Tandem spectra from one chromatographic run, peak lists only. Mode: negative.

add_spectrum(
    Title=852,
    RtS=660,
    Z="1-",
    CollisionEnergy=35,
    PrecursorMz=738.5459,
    masses=[466.8474, 570.7133, 602.7226, 640.7504, 651.9120, 652.6060, 654.1396, 654.7486],
    heights=[0.035, 0.025, 1.000, 0.042, 0.014, 0.063, 0.040, 0.244]
)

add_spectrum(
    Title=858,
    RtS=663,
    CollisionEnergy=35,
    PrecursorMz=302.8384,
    masses=[128.9682, 218.8361, 284.1565],
    heights=[0.016, 1.000, 0.020]
)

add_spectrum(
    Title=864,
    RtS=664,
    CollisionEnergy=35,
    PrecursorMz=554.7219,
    masses=[268.0819, 269.0771, 298.9149, 378.1216, 379.1273, 380.0499, 381.4103, 386.8604, 418.7595, 441.9419, 444.1483, 450.7512, 468.9495, 471.3386, 482.9388, 494.9483],
    heights=[0.092, 0.035, 0.048, 0.387, 0.093, 0.385, 0.023, 1.000, 0.162, 0.024, 0.360, 0.062, 0.266, 0.038, 0.032, 0.062]
)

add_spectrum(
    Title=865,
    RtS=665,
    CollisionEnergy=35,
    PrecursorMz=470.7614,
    masses=[302.9153, 386.7433],
    heights=[0.050, 1.000]
)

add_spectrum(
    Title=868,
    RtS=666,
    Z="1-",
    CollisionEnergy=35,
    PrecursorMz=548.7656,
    masses=[276.8556, 296.2446, 296.9876, 380.6602, 413.0045, 435.0180, 462.0677, 462.8559, 464.4691, 465.1503, 502.4713, 530.0454],
    heights=[0.010, 0.028, 0.101, 0.333, 0.030, 0.035, 0.070, 0.118, 1.000, 0.145, 0.030, 0.029]
)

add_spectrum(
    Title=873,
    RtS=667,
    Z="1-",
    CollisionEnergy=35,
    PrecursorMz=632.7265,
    masses=[268.1653, 296.6835, 333.1766, 392.9111, 425.0272, 430.0817, 449.1025, 458.9075, 462.2525, 464.4431, 466.7692, 470.5350, 476.5781, 488.7663, 496.5246, 497.1588, 500.8128, 512.9525, 539.9750, 546.8524, 548.5132, 549.1889, 586.3121, 614.1298],
    heights=[0.025, 0.110, 0.019, 0.038, 0.015, 0.043, 0.024, 0.125, 0.077, 0.838, 0.053, 0.198, 0.021, 0.026, 0.085, 0.055, 0.012, 0.053, 0.012, 0.172, 1.000, 0.015, 0.147, 0.022]
)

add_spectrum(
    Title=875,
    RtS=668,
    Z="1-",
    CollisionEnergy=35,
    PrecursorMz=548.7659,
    masses=[293.0383, 296.8839, 349.0109, 380.4575, 381.3593, 417.0283, 428.9158, 441.0068, 461.9423, 463.0453, 464.5405, 465.2320, 471.9966],
    heights=[0.017, 0.059, 0.013, 0.523, 0.011, 0.014, 0.014, 0.013, 0.028, 0.018, 1.000, 0.081, 0.012]
)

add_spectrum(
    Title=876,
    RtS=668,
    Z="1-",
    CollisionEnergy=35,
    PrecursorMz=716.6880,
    masses=[464.4572, 466.9357, 534.0344, 537.1448, 548.4886, 549.1085, 550.7202, 554.8738, 560.8019, 572.8825, 580.6987, 602.0510, 629.3676, 630.5490, 632.2658, 632.9466, 638.9899, 644.5339, 652.2086, 656.9464, 670.9055],
    heights=[0.439, 0.014, 0.082, 0.037, 0.981, 0.119, 0.086, 0.021, 0.106, 0.057, 0.010, 0.036, 0.016, 0.150, 1.000, 0.639, 0.084, 0.014, 0.011, 0.077, 0.071]
)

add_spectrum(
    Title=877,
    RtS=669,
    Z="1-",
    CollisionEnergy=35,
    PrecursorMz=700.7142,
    masses=[280.7794, 364.7086, 380.8951, 448.3608, 492.5574, 531.0239, 532.2704, 534.7374, 538.5146, 548.3921, 556.8340, 564.9525, 567.9633, 569.0406, 586.0297, 599.0908, 608.1967, 616.6461, 623.3375, 640.9782, 644.6328, 654.6856],
    heights=[0.089, 0.068, 0.055, 0.280, 0.028, 0.170, 0.640, 0.279, 0.022, 0.091, 0.040, 0.210, 0.079, 0.047, 0.024, 0.028, 0.039, 1.000, 0.024, 0.053, 0.035, 0.113]
)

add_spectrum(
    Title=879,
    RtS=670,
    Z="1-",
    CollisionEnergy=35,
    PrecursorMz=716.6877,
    masses=[380.6951, 403.1481, 463.8410, 464.5341, 466.9368, 491.0250, 533.9922, 548.4948, 549.1577, 550.6660, 560.9365, 572.9329, 580.4575, 583.9056, 586.9406, 595.3948, 614.9899, 622.4645, 625.8561, 627.1268, 631.1488, 632.3879, 633.1193, 670.7242, 674.0026, 679.6025, 698.7094],
    heights=[0.119, 0.015, 0.070, 0.231, 0.017, 0.023, 0.041, 1.000, 0.024, 0.189, 0.014, 0.045, 0.069, 0.015, 0.048, 0.084, 0.024, 0.028, 0.017, 0.010, 0.128, 0.745, 0.071, 0.113, 0.014, 0.039, 0.019]
)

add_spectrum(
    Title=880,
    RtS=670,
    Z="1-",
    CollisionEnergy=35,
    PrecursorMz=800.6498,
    masses=[292.7223, 454.7382, 464.3026, 464.9918, 548.4926, 554.8448, 556.8634, 568.3837, 592.7032, 629.9883, 630.9151, 632.0302, 632.6439, 634.6512, 638.8384, 647.9423, 666.7955, 715.9799, 716.6810, 740.6179, 754.3010],
    heights=[0.012, 0.015, 0.290, 0.086, 0.721, 0.044, 0.058, 0.015, 0.015, 0.060, 0.055, 0.249, 0.676, 0.181, 0.020, 0.017, 0.012, 0.412, 1.000, 0.011, 0.049]
)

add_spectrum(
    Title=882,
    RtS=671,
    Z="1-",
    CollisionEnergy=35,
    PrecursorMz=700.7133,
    masses=[364.7889, 437.4183, 448.4926, 449.1158, 464.3461, 492.5745, 532.5892, 533.9664, 534.7662, 541.9333, 548.7153, 556.8017, 564.8144, 597.9634, 598.9470, 616.4164, 617.1852, 655.0331],
    heights=[0.201, 0.010, 0.267, 0.020, 0.020, 0.034, 1.000, 0.017, 0.176, 0.011, 0.063, 0.052, 0.065, 0.025, 0.054, 0.906, 0.047, 0.035]
)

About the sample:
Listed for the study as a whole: Petroselinum crispum, blank sample
Instrument: LTQ-FT (Thermo Fisher Scientific)
Sample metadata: organism: Petroselinum crispum; cultivar: Paramount; tissue: root; treatment: cultivation shelf grown
Dataset: LC-MS analysis of parsley
